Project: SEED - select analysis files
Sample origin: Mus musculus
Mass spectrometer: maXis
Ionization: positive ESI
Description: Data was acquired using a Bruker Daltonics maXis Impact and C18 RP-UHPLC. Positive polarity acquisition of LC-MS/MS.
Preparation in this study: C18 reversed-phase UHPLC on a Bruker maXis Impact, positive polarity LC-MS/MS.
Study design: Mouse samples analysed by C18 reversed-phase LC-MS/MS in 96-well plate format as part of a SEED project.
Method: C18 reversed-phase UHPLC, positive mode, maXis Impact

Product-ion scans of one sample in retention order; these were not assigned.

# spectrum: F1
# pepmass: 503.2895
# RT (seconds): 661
mass,Height
503.2896,999
457.2807,202
501.3824,121
501.3398,101
399.2435,60
500.3806,49
184.8951,46
//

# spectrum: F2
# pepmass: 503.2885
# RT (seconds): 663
mass,Height
503.2900,999
457.2846,212
501.3510,171
458.2896,71
184.8881,64
252.8797,49
500.3704,45
//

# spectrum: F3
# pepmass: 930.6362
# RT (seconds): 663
mass,Height
930.6329,999
87.0454,198
203.1302,90
928.6539,78
200.1235,58
928.1520,42
309.2827,34
229.1440,30
145.0865,30
310.2854,28
117.0944,28
261.1704,26
175.1340,24
204.1316,22
417.2530,22
287.1912,21
157.1220,20
307.2682,20
319.2194,19
233.1780,18
216.9279,18
109.1037,15
//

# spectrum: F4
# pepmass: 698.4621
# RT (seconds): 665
mass,Height
698.4624,999
226.9558,266
158.9643,148
87.0457,142
499.3851,142
309.2912,92
230.9707,60
500.3794,52
675.9704,47
//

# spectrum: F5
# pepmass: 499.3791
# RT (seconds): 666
mass,Height
133.0249,999
499.3797,982
411.3244,127
226.9536,106
158.9637,71
90.9771,63
134.0294,54
457.2837,50
184.8908,45
497.3508,45
412.3290,34
151.0347,32
101.0708,20
//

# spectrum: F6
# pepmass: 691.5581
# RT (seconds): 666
mass,Height
691.5570,999
499.3777,193
689.4515,156
226.9540,72
353.2725,57
500.3825,56
352.8037,42
216.9269,35
361.2798,31
309.2811,30
158.9701,28
90.9771,23
133.0221,21
//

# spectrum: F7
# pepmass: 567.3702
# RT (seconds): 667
mass,Height
499.3801,999
133.0255,358
500.3828,314
226.9563,150
158.9662,105
310.3172,58
282.2816,52
501.3890,43
411.3217,36
90.9771,32
412.3251,27
565.3989,25
499.2506,22
283.2767,22
216.9306,20
//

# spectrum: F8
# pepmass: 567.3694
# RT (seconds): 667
mass,Height
499.3811,999
133.0244,427
226.9532,326
500.3809,296
158.9652,286
90.9765,113
310.3137,91
282.2847,84
501.3849,74
311.3169,56
362.9291,56
411.3286,52
564.4264,49
327.3391,45
//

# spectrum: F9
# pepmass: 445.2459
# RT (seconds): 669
mass,Height
445.2452,999
399.2395,338
443.3426,224
341.1977,78
158.9668,61
90.9786,59
107.9672,54
400.2426,49
//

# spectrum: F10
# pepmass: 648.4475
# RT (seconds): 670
mass,Height
648.4474,999
632.4731,294
633.4818,157
646.4321,136
615.4772,113
646.9375,109
630.4982,85
226.9521,75
614.4572,73
631.4967,68
349.1690,60
616.4827,55
499.3788,53
409.2656,45
117.0915,44
90.9782,42
389.2538,42
216.9252,42
309.2798,41
158.9669,38
175.1365,35
447.3025,34
//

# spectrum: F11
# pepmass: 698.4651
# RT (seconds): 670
mass,Height
698.4622,999
226.9516,455
158.9667,163
90.9781,102
87.0448,100
131.0341,76
499.3814,62
695.4401,58
247.1122,50
//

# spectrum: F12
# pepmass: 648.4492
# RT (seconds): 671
mass,Height
648.4512,999
615.4710,107
646.4365,96
632.4724,85
226.9555,78
614.4630,75
646.9363,74
447.2957,51
158.9676,49
630.5007,47
175.1354,43
87.0447,36
409.2716,35
380.2468,34
389.2598,33
438.2961,33
621.4193,32
349.1645,31
216.9274,30
616.4667,29
117.0922,27
503.3221,26
//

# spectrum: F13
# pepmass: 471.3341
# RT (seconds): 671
mass,Height
471.3354,999
430.3831,107
165.0932,65
80.9494,38
//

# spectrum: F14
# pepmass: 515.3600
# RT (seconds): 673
mass,Height
515.3608,999
158.9677,86
90.9787,76
226.9544,62
513.4130,53
469.3174,44
//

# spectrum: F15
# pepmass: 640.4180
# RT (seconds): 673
mass,Height
640.4182,999
87.0453,141
617.4186,84
216.9247,80
617.9239,62
177.1129,58
175.1317,54
73.0296,49
563.3774,49
//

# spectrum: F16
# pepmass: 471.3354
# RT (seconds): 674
mass,Height
471.3356,999
469.3197,46
//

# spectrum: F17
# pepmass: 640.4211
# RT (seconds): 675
mass,Height
640.4155,999
87.0451,215
226.9519,112
117.0920,75
637.7596,74
216.9209,66
186.1277,61
617.4231,61
438.2961,51
//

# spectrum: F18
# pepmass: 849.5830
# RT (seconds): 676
mass,Height
849.5876,999
226.9542,168
216.9217,91
157.1246,80
847.5906,79
158.9668,69
99.0791,67
215.1652,53
815.0440,50
//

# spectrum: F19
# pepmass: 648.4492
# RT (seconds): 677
mass,Height
648.4498,999
615.4723,66
646.4354,63
630.4954,61
646.9324,47
616.4666,40
447.2972,38
175.1343,33
614.4648,33
389.2570,30
349.1695,30
632.4824,30
87.0450,29
621.4316,28
467.3172,28
409.2735,28
438.2938,25
563.3821,25
496.3316,23
409.7736,23
525.3589,22
313.2019,21
//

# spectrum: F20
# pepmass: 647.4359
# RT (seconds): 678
mass,Height
647.4366,999
615.4728,156
447.3004,96
630.4916,95
87.0462,80
614.4609,79
467.3168,71
621.4234,70
631.5065,69
616.4722,66
389.2569,62
438.2993,60
563.3875,58
371.2430,55
117.0915,52
313.2005,50
349.1763,46
505.3387,46
409.2707,44
233.1772,43
632.4365,42
380.7541,39
//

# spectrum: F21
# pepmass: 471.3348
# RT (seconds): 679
mass,Height
471.3339,999
74.0975,48
//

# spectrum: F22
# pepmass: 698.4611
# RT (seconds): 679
mass,Height
698.4589,999
226.9548,335
158.9660,195
87.0452,82
90.9790,62
696.8060,56
131.0372,52
//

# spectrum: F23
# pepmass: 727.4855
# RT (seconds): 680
mass,Height
727.4827,999
724.8228,300
725.1533,235
725.4959,220
158.9655,161
87.0457,140
725.8310,135
216.9262,111
90.9768,92
226.9542,81
145.0883,78
//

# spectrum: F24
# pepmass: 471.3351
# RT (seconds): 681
mass,Height
471.3335,999
469.3203,65
//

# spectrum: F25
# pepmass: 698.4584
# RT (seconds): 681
mass,Height
698.4573,999
226.9521,168
87.0469,111
158.9659,98
309.2840,88
//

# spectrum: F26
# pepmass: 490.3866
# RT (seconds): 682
mass,Height
490.3857,999
90.9778,87
421.2346,64
488.3620,60
487.3613,60
216.9237,59
226.9562,58
487.3278,56
158.9664,51
//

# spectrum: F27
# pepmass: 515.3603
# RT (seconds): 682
mass,Height
515.3602,999
147.0412,91
513.3412,70
158.9673,65
513.3839,58
469.3188,54
//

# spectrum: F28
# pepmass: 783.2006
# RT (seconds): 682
mass,Height
783.1984,999
87.0451,218
203.1283,92
200.1241,72
261.1750,68
779.5107,57
781.5211,52
145.0853,49
226.9538,45
780.5393,42
649.4205,41
475.2928,39
414.2594,36
707.4698,35
//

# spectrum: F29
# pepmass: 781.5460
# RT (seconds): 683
mass,Height
87.0449,999
779.5123,688
200.1232,652
117.0905,520
226.9514,484
203.1299,357
229.1441,283
417.2530,273
157.1234,242
145.0869,237
261.1772,237
204.1328,201
//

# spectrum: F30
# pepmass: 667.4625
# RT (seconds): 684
mass,Height
667.4553,999
226.9521,608
158.9664,350
87.0437,143
646.9305,85
664.4429,82
117.0917,77
309.2842,72
648.4422,69
665.4373,62
90.9820,57
//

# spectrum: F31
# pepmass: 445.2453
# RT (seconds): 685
mass,Height
445.2459,999
399.2362,216
443.3381,193
90.9780,104
443.2993,77
158.9610,58
226.9564,54
199.0757,46
341.1947,44
//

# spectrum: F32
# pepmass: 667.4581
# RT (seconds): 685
mass,Height
667.4558,999
226.9531,731
158.9646,323
87.0456,139
90.9767,85
621.4102,82
651.4428,72
362.9308,61
646.4395,57
505.3428,53
81.0329,46
233.1780,43
648.4334,42
651.7643,42
513.3948,40
184.8927,38
646.9437,38
//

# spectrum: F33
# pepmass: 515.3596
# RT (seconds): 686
mass,Height
515.3600,999
133.0252,350
513.3937,304
90.9771,112
469.3222,53
158.9658,50
309.2813,41
512.3644,40
226.9580,33
//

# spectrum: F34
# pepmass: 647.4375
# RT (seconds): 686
mass,Height
647.4368,999
513.3977,394
615.4747,311
514.4065,145
349.1690,133
630.4877,123
614.4608,106
616.4743,105
631.5074,96
645.3561,93
645.4899,75
644.4651,70
158.9660,66
124.0927,57
204.0204,53
226.9578,52
//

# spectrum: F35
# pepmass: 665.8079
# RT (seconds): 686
mass,Height
226.9538,999
158.9641,385
87.0449,284
90.9782,155
663.4642,131
117.0920,112
651.7813,112
203.1296,103
648.5240,80
648.4755,79
186.1264,78
663.3964,76
651.4496,71
145.0857,67
646.4359,65
//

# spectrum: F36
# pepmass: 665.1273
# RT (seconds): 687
mass,Height
226.9538,999
87.0443,461
158.9650,333
90.9779,186
651.7836,142
175.1343,127
651.4399,111
203.1288,101
663.4674,101
663.4262,85
662.4354,83
417.2455,72
81.0319,70
393.4398,69
385.2433,68
663.3632,64
615.4666,63
591.3704,62
//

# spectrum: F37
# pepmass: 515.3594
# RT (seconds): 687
mass,Height
515.3602,999
513.3934,203
133.0252,175
158.9673,53
90.9775,51
513.3414,48
//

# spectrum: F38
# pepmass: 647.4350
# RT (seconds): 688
mass,Height
647.4363,999
513.3956,200
615.4717,190
226.9523,144
614.4622,127
630.4888,120
645.4102,116
158.9653,114
514.3958,102
309.2876,89
616.4708,82
216.9255,77
631.4876,68
623.9472,65
349.1729,54
623.4347,54
//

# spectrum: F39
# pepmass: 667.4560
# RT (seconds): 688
mass,Height
667.4570,999
226.9538,257
158.9665,121
87.0451,114
117.0896,54
651.4448,53
90.9766,51
175.1336,37
417.2538,37
409.2677,31
203.1277,30
200.1246,29
648.1151,26
621.4281,23
563.3923,23
233.1742,22
652.1074,21
505.3389,20
438.2965,19
389.2562,19
380.7536,18
//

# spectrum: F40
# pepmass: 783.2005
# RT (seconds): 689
mass,Height
783.2016,999
87.0458,276
200.1250,130
226.9543,113
203.1312,78
779.5286,77
229.1460,68
158.9669,53
216.9190,52
533.3283,52
513.3969,51
781.5501,44
117.0937,43
763.5068,40
394.2405,39
417.2397,38
233.1783,36
767.8913,36
341.1992,35
345.2386,35
767.5198,35
//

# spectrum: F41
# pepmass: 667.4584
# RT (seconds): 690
mass,Height
667.4576,999
226.9542,183
87.0452,126
158.9650,85
90.9759,44
438.2930,42
117.0925,41
651.7711,38
380.2500,35
621.4251,33
651.4453,31
467.3148,30
563.3844,29
175.1330,29
417.2480,29
203.1296,28
447.2980,27
409.2757,21
475.2888,19
467.8133,19
389.2519,19
//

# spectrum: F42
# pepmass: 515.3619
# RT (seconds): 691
mass,Height
515.3617,999
513.3965,68
158.9669,61
226.9540,53
469.3172,46
513.3460,32
119.0075,31
//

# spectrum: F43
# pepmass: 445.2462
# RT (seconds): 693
mass,Height
445.2440,999
399.2401,244
443.3330,162
443.3040,123
158.9645,50
90.9758,48
//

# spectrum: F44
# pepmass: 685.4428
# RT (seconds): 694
mass,Height
685.4423,999
667.4655,22
226.9525,15
683.4446,12
216.9237,12
667.1141,8
667.8029,8
553.3499,8
666.7712,7
665.4662,7
90.9776,7
682.1236,6
//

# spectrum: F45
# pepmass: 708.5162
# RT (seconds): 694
mass,Height
551.3351,999
607.3957,922
663.4592,799
664.4637,561
495.2684,529
608.3972,395
552.3342,302
496.2752,236
705.8041,207
705.4786,198
706.1475,158
665.4722,104
609.4068,98
706.4650,82
200.9570,55
704.9677,54
226.9529,53
439.2051,51
708.5109,44
158.9679,40
497.2767,35
705.9744,33
//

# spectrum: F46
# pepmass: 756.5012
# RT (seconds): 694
mass,Height
756.5005,999
216.9236,177
226.9516,120
87.0442,115
158.9654,70
352.9065,66
90.9750,57
//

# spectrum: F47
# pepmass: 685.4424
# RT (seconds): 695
mass,Height
685.4421,999
553.3373,10
496.2673,9
609.4097,8
552.3358,8
683.4584,8
665.4706,7
497.2798,7
667.4644,6
90.9771,6
667.7881,5
//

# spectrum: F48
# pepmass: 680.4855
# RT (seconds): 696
mass,Height
551.3330,999
607.3981,879
495.2699,751
663.4599,682
608.3997,415
552.3382,370
664.4647,310
677.4164,295
496.2751,253
439.2054,138
553.3432,105
678.4219,87
609.4045,76
440.2114,70
665.4631,70
497.2746,41
676.7831,22
//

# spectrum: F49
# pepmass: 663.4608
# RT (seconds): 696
mass,Height
495.2721,999
551.3334,924
607.3959,514
496.2755,411
552.3374,292
439.2086,276
663.4629,232
608.4013,228
226.9544,203
87.0445,155
440.2117,118
496.3340,112
505.3367,102
563.3818,101
380.2512,96
447.2953,96
409.2718,93
371.2476,84
553.3358,78
389.2567,75
525.8631,73
438.2958,72
//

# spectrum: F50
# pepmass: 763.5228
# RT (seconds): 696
mass,Height
101.0713,999
693.5695,351
763.5173,254
694.5690,112
226.9523,105
102.1301,103
102.0746,79
87.0461,61
158.9630,53
695.5756,50
739.4833,46
216.9240,43
744.5092,41
294.9402,33
//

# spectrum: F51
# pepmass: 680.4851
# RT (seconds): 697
mass,Height
551.3334,999
495.2699,914
607.3958,806
663.4605,631
677.4119,544
552.3356,342
608.3961,325
496.2726,275
664.4650,216
678.4130,203
439.2051,192
497.2787,74
609.4070,71
665.4660,70
631.4135,60
440.2047,48
309.2765,48
553.3365,41
226.9566,36
87.0422,31
142.9391,29
677.1371,28
//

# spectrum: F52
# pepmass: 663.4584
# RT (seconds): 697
mass,Height
495.2693,999
551.3359,920
607.3932,492
552.3301,401
496.2750,400
663.4573,380
438.2933,373
447.2953,349
389.2523,343
439.2064,333
87.0433,330
409.2727,312
226.9515,294
467.3165,271
158.9662,245
496.3381,234
608.4045,222
505.3367,211
380.2449,202
621.4260,186
563.3812,185
117.0917,183
//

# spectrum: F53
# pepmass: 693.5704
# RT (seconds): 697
mass,Height
693.5702,999
691.4647,110
667.7960,60
667.4587,48
309.2816,28
353.2703,28
668.1280,27
690.4481,19
158.9663,18
226.9507,17
668.7994,16
668.4574,15
354.2662,13
363.2922,11
87.0451,10
691.3699,9
417.2434,9
//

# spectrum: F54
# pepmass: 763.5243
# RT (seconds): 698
mass,Height
693.5671,999
694.5723,615
101.0715,575
763.5130,341
226.9536,280
695.5709,91
87.0427,75
102.1267,65
158.9660,53
353.2838,52
727.4659,51
693.4577,50
//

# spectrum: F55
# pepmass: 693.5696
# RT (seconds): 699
mass,Height
693.5685,999
691.4675,104
667.7972,86
668.1361,48
226.9539,38
353.2657,35
667.4755,34
690.4539,27
559.5237,20
668.4676,20
158.9636,19
309.2802,18
216.9257,15
668.7943,13
363.2912,13
87.0452,13
//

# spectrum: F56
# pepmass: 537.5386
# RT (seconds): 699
mass,Height
282.2815,999
299.3088,233
283.2844,145
281.2988,130
300.3113,47
537.5386,32
310.3163,21
//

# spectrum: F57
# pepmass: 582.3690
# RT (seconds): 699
mass,Height
282.2809,999
299.3091,545
582.3702,270
281.2977,236
164.9215,224
283.2849,194
537.5410,180
300.3143,115
142.9384,87
538.5389,68
226.9536,57
158.9655,49
559.3639,41
284.2903,40
87.0450,35
559.8693,28
254.2509,26
//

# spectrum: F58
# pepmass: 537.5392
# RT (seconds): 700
mass,Height
282.2816,999
299.3086,259
283.2843,181
281.2985,152
300.3110,32
537.5411,32
310.3120,24
//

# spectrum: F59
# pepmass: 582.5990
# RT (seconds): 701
mass,Height
282.2814,999
299.3086,510
283.2853,211
281.2982,204
164.9211,199
537.5387,187
300.3091,75
538.5459,72
142.9399,47
559.3680,47
282.2285,33
519.5245,32
226.9514,29
299.2624,28
301.3133,26
310.3089,25
341.3621,24
//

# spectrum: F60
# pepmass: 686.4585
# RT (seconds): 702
mass,Height
686.4578,999
87.0441,102
683.9593,41
203.1277,33
226.9504,32
216.9267,32
671.1325,31
683.4526,31
670.7925,28
667.7906,27
117.0920,27
667.4630,25
229.1441,23
200.1214,21
559.5284,19
88.0487,16
684.4520,15
668.1331,15
81.0323,15
539.3459,15
475.2987,14
//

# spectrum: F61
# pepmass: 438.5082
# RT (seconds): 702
mass,Height
438.5063,999
87.0461,37
436.2233,34
//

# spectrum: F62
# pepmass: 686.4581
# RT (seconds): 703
mass,Height
686.4582,999
87.0451,129
671.1203,50
670.7927,46
684.4619,35
226.9548,32
157.1241,25
683.4454,23
158.9650,23
417.2488,21
117.0926,21
447.2961,20
203.1281,20
671.7879,19
229.1461,19
423.2657,18
533.3287,17
591.3669,17
145.0876,16
216.9226,16
261.1723,15
//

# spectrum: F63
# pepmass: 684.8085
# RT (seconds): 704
mass,Height
87.0447,999
203.1299,396
216.9207,327
226.9544,311
229.1449,279
117.0913,270
175.1339,270
341.1940,270
671.1196,256
261.1723,250
682.4559,212
475.2932,189
671.7953,189
200.1248,173
467.3060,173
258.1684,172
158.9652,163
533.3353,161
145.0840,156
481.3143,156
//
